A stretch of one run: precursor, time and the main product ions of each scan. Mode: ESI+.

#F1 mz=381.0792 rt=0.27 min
> m/z: 116.0706 | I: 18
> m/z: 144.1009 | I: 9
> m/z: 155.0272 | I: 6
> m/z: 170.0326 | I: 7
> m/z: 191.0373 | I: 9
> m/z: 200.0438 | I: 26
> m/z: 203.0529 | I: 100
> m/z: 204.0541 | I: 7
> m/z: 241.1539 | I: 10
> m/z: 381.0793 | I: 35

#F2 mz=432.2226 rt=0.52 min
> m/z: 103.0541 | I: 2
> m/z: 120.0804 | I: 100
> m/z: 121.0834 | I: 11
> m/z: 131.0485 | I: 4
> m/z: 149.0591 | I: 6
> m/z: 166.0859 | I: 89
> m/z: 167.0893 | I: 9

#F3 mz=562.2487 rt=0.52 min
> m/z: 120.0805 | I: 74
> m/z: 121.0835 | I: 6
> m/z: 131.0490 | I: 3
> m/z: 149.0594 | I: 6
> m/z: 166.0861 | I: 100
> m/z: 167.0890 | I: 11

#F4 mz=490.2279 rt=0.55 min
> m/z: 103.0540 | I: 3
> m/z: 120.0805 | I: 100
> m/z: 121.0841 | I: 9
> m/z: 127.0747 | I: 3
> m/z: 131.0488 | I: 3
> m/z: 145.0867 | I: 4
> m/z: 149.0586 | I: 8
> m/z: 166.0860 | I: 93
> m/z: 167.0896 | I: 11
> m/z: 177.0537 | I: 2

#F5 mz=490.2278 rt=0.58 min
> m/z: 120.0799 | I: 100
> m/z: 121.0829 | I: 11
> m/z: 127.0404 | I: 7
> m/z: 145.0867 | I: 5
> m/z: 147.0473 | I: 6
> m/z: 149.0590 | I: 5
> m/z: 166.0860 | I: 99
> m/z: 167.0884 | I: 9
> m/z: 177.0534 | I: 9
> m/z: 287.1081 | I: 5

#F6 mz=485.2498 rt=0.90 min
> m/z: 144.0808 | I: 3
> m/z: 146.0597 | I: 14
> m/z: 159.0917 | I: 5
> m/z: 162.0546 | I: 3
> m/z: 188.0705 | I: 100
> m/z: 189.0739 | I: 16
> m/z: 205.0970 | I: 24
> m/z: 206.0991 | I: 4
> m/z: 304.1912 | I: 3

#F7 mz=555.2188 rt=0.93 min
> m/z: 144.0804 | I: 2
> m/z: 146.0595 | I: 10
> m/z: 159.0913 | I: 3
> m/z: 188.0705 | I: 100
> m/z: 189.0737 | I: 13
> m/z: 205.0970 | I: 27
> m/z: 206.0997 | I: 4

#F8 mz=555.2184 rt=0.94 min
> m/z: 144.0802 | I: 2
> m/z: 146.0596 | I: 10
> m/z: 159.0908 | I: 3
> m/z: 188.0703 | I: 100
> m/z: 189.0737 | I: 13
> m/z: 205.0969 | I: 25
> m/z: 206.1001 | I: 4

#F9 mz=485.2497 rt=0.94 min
> m/z: 144.0809 | I: 3
> m/z: 146.0600 | I: 14
> m/z: 159.0911 | I: 4
> m/z: 188.0703 | I: 100
> m/z: 189.0737 | I: 13
> m/z: 205.0968 | I: 25
> m/z: 206.1001 | I: 3

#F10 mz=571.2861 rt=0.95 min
> m/z: 146.0596 | I: 9
> m/z: 159.0913 | I: 2
> m/z: 188.0703 | I: 100
> m/z: 189.0739 | I: 14
> m/z: 205.0971 | I: 30
> m/z: 206.1014 | I: 5

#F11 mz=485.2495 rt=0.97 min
> m/z: 144.0808 | I: 3
> m/z: 146.0594 | I: 14
> m/z: 159.0918 | I: 4
> m/z: 188.0703 | I: 100
> m/z: 189.0739 | I: 14
> m/z: 205.0969 | I: 24
> m/z: 206.1009 | I: 3

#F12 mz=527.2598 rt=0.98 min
> m/z: 143.1060 | I: 2
> m/z: 144.0816 | I: 2
> m/z: 146.0599 | I: 10
> m/z: 159.0916 | I: 4
> m/z: 188.0704 | I: 100
> m/z: 189.0735 | I: 12
> m/z: 205.0971 | I: 27
> m/z: 206.1003 | I: 4

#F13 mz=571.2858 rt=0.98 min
> m/z: 136.0618 | I: 5
> m/z: 144.0818 | I: 2
> m/z: 146.0602 | I: 10
> m/z: 159.0913 | I: 4
> m/z: 188.0702 | I: 100
> m/z: 189.0736 | I: 14
> m/z: 205.0971 | I: 31
> m/z: 206.0997 | I: 5
> m/z: 267.1705 | I: 2

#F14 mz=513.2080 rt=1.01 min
> m/z: 132.0800 | I: 3
> m/z: 144.0800 | I: 3
> m/z: 146.0602 | I: 10
> m/z: 159.0924 | I: 4
> m/z: 188.0705 | I: 100
> m/z: 189.0734 | I: 16
> m/z: 205.0981 | I: 22
> m/z: 206.1010 | I: 3
> m/z: 349.0903 | I: 7
> m/z: 511.1420 | I: 5

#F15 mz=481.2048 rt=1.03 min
> m/z: 188.0704 | I: 7
> m/z: 259.1187 | I: 6
> m/z: 277.1300 | I: 70
> m/z: 278.1322 | I: 11
> m/z: 284.1127 | I: 5
> m/z: 302.1250 | I: 24
> m/z: 303.1291 | I: 6
> m/z: 319.1519 | I: 100
> m/z: 320.1541 | I: 18
> m/z: 481.2055 | I: 17

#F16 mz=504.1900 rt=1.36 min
> m/z: 149.0595 | I: 14
> m/z: 161.0954 | I: 16
> m/z: 165.0547 | I: 83
> m/z: 166.0567 | I: 8
> m/z: 175.1115 | I: 4
> m/z: 203.1068 | I: 100
> m/z: 204.1093 | I: 16
> m/z: 207.1362 | I: 7
> m/z: 221.1178 | I: 14
> m/z: 309.0966 | I: 7

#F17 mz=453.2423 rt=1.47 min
> m/z: 127.0404 | I: 4
> m/z: 177.0529 | I: 10
> m/z: 247.1573 | I: 12
> m/z: 290.1032 | I: 4
> m/z: 314.2126 | I: 6
> m/z: 366.2098 | I: 18
> m/z: 367.2108 | I: 3
> m/z: 392.2279 | I: 7
> m/z: 435.2339 | I: 7
> m/z: 453.2411 | I: 100

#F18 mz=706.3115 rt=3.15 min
> m/z: 207.1369 | I: 19
> m/z: 215.1436 | I: 20
> m/z: 217.1588 | I: 71
> m/z: 219.1744 | I: 32
> m/z: 267.1407 | I: 23
> m/z: 305.1120 | I: 20
> m/z: 354.1742 | I: 63
> m/z: 372.1832 | I: 100
> m/z: 373.1873 | I: 28
> m/z: 704.3120 | I: 30

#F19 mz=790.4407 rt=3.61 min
> m/z: 133.1010 | I: 9
> m/z: 217.1586 | I: 30
> m/z: 219.1740 | I: 30
> m/z: 237.1847 | I: 15
> m/z: 249.1306 | I: 9
> m/z: 321.1517 | I: 26
> m/z: 338.1784 | I: 100
> m/z: 339.1810 | I: 22
> m/z: 356.1889 | I: 49
> m/z: 357.1919 | I: 12

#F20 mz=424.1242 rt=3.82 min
> m/z: 162.0544 | I: 21
> m/z: 163.0728 | I: 3
> m/z: 176.0707 | I: 100
> m/z: 177.0737 | I: 12
> m/z: 187.1111 | I: 5
> m/z: 201.1259 | I: 5
> m/z: 221.0377 | I: 3
> m/z: 229.1217 | I: 7
> m/z: 247.1322 | I: 9
> m/z: 324.0658 | I: 4

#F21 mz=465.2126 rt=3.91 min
> m/z: 304.0817 | I: 23
> m/z: 313.0706 | I: 95
> m/z: 314.0743 | I: 17
> m/z: 339.0864 | I: 14
> m/z: 343.0812 | I: 100
> m/z: 344.0851 | I: 19
> m/z: 353.1030 | I: 18
> m/z: 367.0812 | I: 37
> m/z: 379.0817 | I: 17
> m/z: 409.0927 | I: 21

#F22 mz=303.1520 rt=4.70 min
> m/z: 189.0543 | I: 18
> m/z: 191.0753 | I: 5
> m/z: 243.1012 | I: 5
> m/z: 250.1016 | I: 10
> m/z: 256.1019 | I: 17
> m/z: 265.1081 | I: 29
> m/z: 288.1475 | I: 19
> m/z: 289.1554 | I: 4
> m/z: 294.1468 | I: 47
> m/z: 303.1523 | I: 100

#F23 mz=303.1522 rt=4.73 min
> m/z: 189.0545 | I: 12
> m/z: 191.0764 | I: 7
> m/z: 243.1035 | I: 4
> m/z: 250.1026 | I: 10
> m/z: 256.1033 | I: 14
> m/z: 265.1072 | I: 35
> m/z: 288.1467 | I: 21
> m/z: 289.1540 | I: 5
> m/z: 294.1463 | I: 47
> m/z: 303.1512 | I: 100

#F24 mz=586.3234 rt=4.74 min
> m/z: 242.1132 | I: 14
> m/z: 303.1521 | I: 100
> m/z: 327.2019 | I: 15
> m/z: 355.1974 | I: 22
> m/z: 454.2653 | I: 16
> m/z: 561.3367 | I: 12
> m/z: 567.3506 | I: 15
> m/z: 571.3223 | I: 15
> m/z: 577.3173 | I: 9
> m/z: 586.3240 | I: 68

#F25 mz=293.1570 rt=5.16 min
> m/z: 131.0489 | I: 28
> m/z: 134.0601 | I: 17
> m/z: 189.0549 | I: 100
> m/z: 217.1597 | I: 9
> m/z: 219.0633 | I: 7
> m/z: 243.0998 | I: 11
> m/z: 275.0689 | I: 16
> m/z: 276.0712 | I: 35
> m/z: 290.0923 | I: 7
> m/z: 291.0941 | I: 28

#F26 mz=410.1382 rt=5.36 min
> m/z: 177.0489 | I: 7
> m/z: 189.0548 | I: 6
> m/z: 237.0594 | I: 7
> m/z: 254.0704 | I: 16
> m/z: 255.0609 | I: 6
> m/z: 263.0749 | I: 26
> m/z: 280.0860 | I: 100
> m/z: 281.0876 | I: 8
> m/z: 289.0905 | I: 73
> m/z: 335.0809 | I: 6

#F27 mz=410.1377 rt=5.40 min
> m/z: 177.0500 | I: 13
> m/z: 189.0542 | I: 14
> m/z: 237.0584 | I: 11
> m/z: 254.0705 | I: 19
> m/z: 255.0623 | I: 12
> m/z: 263.0745 | I: 34
> m/z: 280.0858 | I: 100
> m/z: 281.0887 | I: 11
> m/z: 289.0903 | I: 88
> m/z: 335.0795 | I: 10

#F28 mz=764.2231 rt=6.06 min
> m/z: 365.0637 | I: 9
> m/z: 380.0868 | I: 12
> m/z: 386.0843 | I: 6
> m/z: 394.0972 | I: 3
> m/z: 395.1104 | I: 100
> m/z: 396.1137 | I: 16
> m/z: 563.1387 | I: 4
> m/z: 578.1620 | I: 10
> m/z: 578.6639 | I: 7
> m/z: 579.1649 | I: 3

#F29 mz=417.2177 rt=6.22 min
> m/z: 132.0437 | I: 7
> m/z: 158.0618 | I: 18
> m/z: 172.1118 | I: 21
> m/z: 182.0990 | I: 11
> m/z: 200.1072 | I: 100
> m/z: 201.1102 | I: 13
> m/z: 203.0346 | I: 39
> m/z: 361.0929 | I: 7
> m/z: 389.0866 | I: 33
> m/z: 404.1133 | I: 7

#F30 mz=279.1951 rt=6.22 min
> m/z: 107.0849 | I: 4
> m/z: 131.0488 | I: 50
> m/z: 132.0531 | I: 6
> m/z: 159.0420 | I: 6
> m/z: 161.0587 | I: 6
> m/z: 173.0607 | I: 3
> m/z: 189.0548 | I: 100
> m/z: 190.0580 | I: 15
> m/z: 201.0561 | I: 3
> m/z: 243.1015 | I: 4

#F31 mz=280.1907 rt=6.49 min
> m/z: 131.0493 | I: 58
> m/z: 132.0518 | I: 4
> m/z: 159.0430 | I: 11
> m/z: 161.0598 | I: 5
> m/z: 189.0540 | I: 100
> m/z: 190.0572 | I: 10
> m/z: 194.1534 | I: 4
> m/z: 220.1683 | I: 4
> m/z: 243.1013 | I: 7
> m/z: 248.1624 | I: 5

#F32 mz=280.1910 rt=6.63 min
> m/z: 103.0545 | I: 3
> m/z: 131.0484 | I: 47
> m/z: 132.0524 | I: 3
> m/z: 159.0435 | I: 9
> m/z: 161.0602 | I: 3
> m/z: 173.0563 | I: 4
> m/z: 189.0545 | I: 100
> m/z: 190.0583 | I: 11
> m/z: 201.0554 | I: 3
> m/z: 243.1026 | I: 5

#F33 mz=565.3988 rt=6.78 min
> m/z: 265.1628 | I: 5
> m/z: 314.1900 | I: 8
> m/z: 321.7010 | I: 8
> m/z: 356.2369 | I: 100
> m/z: 356.7391 | I: 56
> m/z: 357.2399 | I: 14
> m/z: 365.2416 | I: 27
> m/z: 365.7433 | I: 13
> m/z: 456.3162 | I: 7
> m/z: 456.8177 | I: 5

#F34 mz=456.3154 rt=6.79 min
> m/z: 241.1560 | I: 85
> m/z: 259.1663 | I: 25
> m/z: 265.1633 | I: 14
> m/z: 314.1896 | I: 30
> m/z: 314.6919 | I: 14
> m/z: 321.7015 | I: 14
> m/z: 356.2370 | I: 100
> m/z: 356.7395 | I: 56
> m/z: 357.2389 | I: 15
> m/z: 365.2409 | I: 21

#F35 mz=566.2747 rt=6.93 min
> m/z: 187.0386 | I: 7
> m/z: 189.0545 | I: 51
> m/z: 190.0578 | I: 5
> m/z: 201.0548 | I: 9
> m/z: 243.1014 | I: 100
> m/z: 244.1053 | I: 16
> m/z: 250.1584 | I: 5
> m/z: 261.1121 | I: 30
> m/z: 262.1164 | I: 6
> m/z: 268.1684 | I: 15

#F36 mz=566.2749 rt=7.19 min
> m/z: 187.0382 | I: 3
> m/z: 189.0544 | I: 100
> m/z: 190.0578 | I: 12
> m/z: 201.0540 | I: 3
> m/z: 243.1017 | I: 45
> m/z: 244.1052 | I: 7
> m/z: 261.1118 | I: 70
> m/z: 262.1150 | I: 11
> m/z: 279.1230 | I: 4
> m/z: 283.0940 | I: 2

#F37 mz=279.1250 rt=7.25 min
> m/z: 81.0698 | I: 4
> m/z: 103.0543 | I: 4
> m/z: 131.0485 | I: 53
> m/z: 132.0515 | I: 4
> m/z: 159.0450 | I: 10
> m/z: 175.0390 | I: 4
> m/z: 189.0544 | I: 100
> m/z: 190.0586 | I: 15
> m/z: 191.0592 | I: 3
> m/z: 243.1010 | I: 9

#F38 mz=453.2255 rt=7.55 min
> m/z: 173.1341 | I: 6
> m/z: 185.1312 | I: 6
> m/z: 253.1559 | I: 8
> m/z: 267.1729 | I: 12
> m/z: 283.0995 | I: 7
> m/z: 295.2054 | I: 100
> m/z: 296.2090 | I: 29
> m/z: 315.1170 | I: 6
> m/z: 450.3210 | I: 8
> m/z: 451.2419 | I: 18

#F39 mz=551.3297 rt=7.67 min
> m/z: 133.1004 | I: 16
> m/z: 137.0947 | I: 9
> m/z: 182.0960 | I: 14
> m/z: 198.1290 | I: 27
> m/z: 200.1092 | I: 22
> m/z: 212.1096 | I: 35
> m/z: 250.1605 | I: 22
> m/z: 251.1605 | I: 12
> m/z: 268.1685 | I: 100
> m/z: 269.1721 | I: 23

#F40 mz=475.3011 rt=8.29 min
> m/z: 147.1168 | I: 4
> m/z: 251.0465 | I: 70
> m/z: 252.0498 | I: 13
> m/z: 299.0603 | I: 3
> m/z: 307.1089 | I: 100
> m/z: 308.1119 | I: 20
> m/z: 363.1723 | I: 80
> m/z: 364.1764 | I: 26
> m/z: 365.1728 | I: 4
> m/z: 419.2350 | I: 11

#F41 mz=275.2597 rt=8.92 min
> m/z: 103.0544 | I: 6
> m/z: 131.0489 | I: 49
> m/z: 132.0536 | I: 7
> m/z: 159.0456 | I: 11
> m/z: 161.0584 | I: 4
> m/z: 173.0598 | I: 6
> m/z: 189.0545 | I: 100
> m/z: 190.0594 | I: 6
> m/z: 201.0532 | I: 4
> m/z: 243.1016 | I: 8

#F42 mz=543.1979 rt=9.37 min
> m/z: 283.0454 | I: 6
> m/z: 283.0936 | I: 100
> m/z: 284.0974 | I: 28
> m/z: 285.1025 | I: 5
> m/z: 528.4626 | I: 5

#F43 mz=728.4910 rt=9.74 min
> m/z: 148.9964 | I: 5
> m/z: 186.1249 | I: 5
> m/z: 283.0943 | I: 7
> m/z: 389.2495 | I: 5
> m/z: 505.3293 | I: 4
> m/z: 599.5032 | I: 8
> m/z: 601.5160 | I: 9
> m/z: 603.5309 | I: 12
> m/z: 604.5415 | I: 6
> m/z: 728.4975 | I: 100

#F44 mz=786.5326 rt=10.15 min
> m/z: 175.1334 | I: 4
> m/z: 184.0734 | I: 66
> m/z: 185.0745 | I: 6
> m/z: 186.1240 | I: 5
> m/z: 447.2968 | I: 5
> m/z: 505.3276 | I: 5
> m/z: 563.3771 | I: 5
> m/z: 621.4161 | I: 6
> m/z: 783.5709 | I: 6
> m/z: 786.5396 | I: 100

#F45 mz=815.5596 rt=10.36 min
> m/z: 175.1315 | I: 4
> m/z: 184.0757 | I: 6
> m/z: 389.2452 | I: 4
> m/z: 503.3169 | I: 3
> m/z: 505.3395 | I: 5
> m/z: 563.3694 | I: 4
> m/z: 621.4164 | I: 4
> m/z: 679.4733 | I: 3
> m/z: 737.5057 | I: 5
> m/z: 815.5593 | I: 100

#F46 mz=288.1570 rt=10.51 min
> m/z: 115.0522 | I: 19
> m/z: 135.0440 | I: 27
> m/z: 143.0496 | I: 17
> m/z: 171.0429 | I: 15
> m/z: 201.0543 | I: 68
> m/z: 202.0594 | I: 13
> m/z: 230.0462 | I: 10
> m/z: 273.0621 | I: 100
> m/z: 274.0705 | I: 16
> m/z: 286.1436 | I: 10

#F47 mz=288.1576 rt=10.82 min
> m/z: 115.0524 | I: 16
> m/z: 135.0439 | I: 44
> m/z: 143.0485 | I: 24
> m/z: 171.0446 | I: 12
> m/z: 201.0544 | I: 100
> m/z: 212.8830 | I: 10
> m/z: 245.0653 | I: 10
> m/z: 273.0621 | I: 94
> m/z: 274.0672 | I: 12
> m/z: 286.1435 | I: 14

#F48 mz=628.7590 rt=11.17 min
> m/z: 371.2418 | I: 6
> m/z: 438.2909 | I: 8
> m/z: 496.3360 | I: 7
> m/z: 621.4277 | I: 6
> m/z: 628.7592 | I: 100

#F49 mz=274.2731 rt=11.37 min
> m/z: 131.0494 | I: 53
> m/z: 159.0434 | I: 9
> m/z: 161.0601 | I: 7
> m/z: 189.0544 | I: 100
> m/z: 231.0524 | I: 10
> m/z: 243.0977 | I: 6
> m/z: 257.0674 | I: 6
> m/z: 272.0878 | I: 9
> m/z: 274.2707 | I: 10

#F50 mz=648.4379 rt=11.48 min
> m/z: 380.2470 | I: 6
> m/z: 389.2534 | I: 10
> m/z: 447.2797 | I: 7
> m/z: 505.3336 | I: 5
> m/z: 510.3309 | I: 4
> m/z: 525.3502 | I: 5
> m/z: 563.3817 | I: 7
> m/z: 621.4147 | I: 6
> m/z: 648.4385 | I: 100

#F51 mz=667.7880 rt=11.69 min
> m/z: 117.0919 | I: 6
> m/z: 380.2391 | I: 6
> m/z: 409.2680 | I: 5
> m/z: 438.2909 | I: 6
> m/z: 467.3089 | I: 5
> m/z: 554.3720 | I: 5
> m/z: 621.4193 | I: 5
> m/z: 651.4396 | I: 6
> m/z: 665.4273 | I: 5
> m/z: 667.7900 | I: 100

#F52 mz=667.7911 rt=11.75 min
> m/z: 351.2274 | I: 7
> m/z: 371.2426 | I: 6
> m/z: 438.2869 | I: 6
> m/z: 447.2979 | I: 5
> m/z: 506.3454 | I: 5
> m/z: 563.3667 | I: 5
> m/z: 584.3926 | I: 5
> m/z: 667.7895 | I: 100

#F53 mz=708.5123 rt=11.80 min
> m/z: 439.2025 | I: 8
> m/z: 495.2655 | I: 68
> m/z: 496.2707 | I: 21
> m/z: 551.3289 | I: 90
> m/z: 552.3340 | I: 31
> m/z: 607.3908 | I: 100
> m/z: 608.3937 | I: 43
> m/z: 609.3987 | I: 10
> m/z: 663.4538 | I: 78
> m/z: 664.4566 | I: 52

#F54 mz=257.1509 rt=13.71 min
> m/z: 103.0541 | I: 11
> m/z: 131.0494 | I: 100
> m/z: 159.0450 | I: 19
> m/z: 161.0612 | I: 9
> m/z: 173.0606 | I: 4
> m/z: 187.0383 | I: 5
> m/z: 189.0545 | I: 70

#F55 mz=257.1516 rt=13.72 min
> m/z: 103.0548 | I: 11
> m/z: 105.0437 | I: 4
> m/z: 131.0489 | I: 100
> m/z: 133.0654 | I: 4
> m/z: 159.0457 | I: 7
> m/z: 161.0639 | I: 4
> m/z: 173.0624 | I: 4
> m/z: 189.0550 | I: 65

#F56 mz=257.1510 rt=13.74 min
> m/z: 103.0544 | I: 15
> m/z: 131.0490 | I: 100
> m/z: 133.0627 | I: 5
> m/z: 159.0442 | I: 8
> m/z: 189.0536 | I: 72

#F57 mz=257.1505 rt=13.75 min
> m/z: 103.0539 | I: 16
> m/z: 131.0480 | I: 100
> m/z: 159.0448 | I: 8
> m/z: 161.0608 | I: 6
> m/z: 173.0603 | I: 7
> m/z: 187.0138 | I: 5
> m/z: 189.0547 | I: 85
> m/z: 213.0503 | I: 5

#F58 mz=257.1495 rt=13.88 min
> m/z: 103.0548 | I: 5
> m/z: 131.0492 | I: 100
> m/z: 159.0448 | I: 14
> m/z: 161.0591 | I: 5
> m/z: 175.0345 | I: 7
> m/z: 189.0544 | I: 69

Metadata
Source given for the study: food metagenome
Mass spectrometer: maXis
Method: dilution 1x
Extract: ethanol
Project: GFOP - Food - Plate16 fruit/veg
Repository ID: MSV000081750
